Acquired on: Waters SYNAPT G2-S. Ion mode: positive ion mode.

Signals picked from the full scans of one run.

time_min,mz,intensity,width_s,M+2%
0.38,217.133,5.8e3,7,-
0.38,244.263,5.4e3,7,-
0.38,520.331,5.2e3,8,-
0.38,658.472,5.2e3,8,-
0.38,704.513,5.1e3,8,-
0.38,371.227,4.9e3,7,-
0.38,482.368,4.8e3,7,-
0.38,97.969,4.6e3,8,-
0.38,564.357,4.5e3,8,-
0.38,476.305,4.5e3,8,-
0.38,415.253,4.5e3,7,-
0.38,459.279,4.4e3,8,-
0.38,484.382,4.3e3,7,-
0.38,608.386,4.3e3,9,-
0.38,177.113,3.6e3,11,-
0.38,432.279,3.5e3,8,-
0.38,133.086,3.4e3,9,-
0.38,702.498,3.2e3,7,-
0.38,316.320,3.1e3,7,-
0.38,928.689,3.0e3,8,-
0.38,652.409,2.9e3,7,-
0.38,272.294,2.9e3,7,-
0.38,597.415,2.6e3,6,-
0.38,106.029,2.5e3,7,-
0.38,665.454,2.4e3,12,-
0.38,726.445,2.4e3,8,-
0.38,576.482,2.3e3,8,-
0.38,323.225,2.3e3,9,-
0.38,303.304,2.3e3,7,-
0.38,395.205,2.3e3,10,-
0.38,621.369,2.2e3,8,-
0.38,332.331,2.1e3,7,-
0.38,89.060,2.1e3,8,-
0.38,460.271,2.0e3,7,-
0.38,123.117,2.0e3,8,-
0.38,352.192,1.9e3,8,-
0.38,203.154,1.9e3,4,-
0.38,141.958,1.9e3,10,-
0.38,207.101,1.8e3,7,-
0.38,423.331,1.8e3,7,-
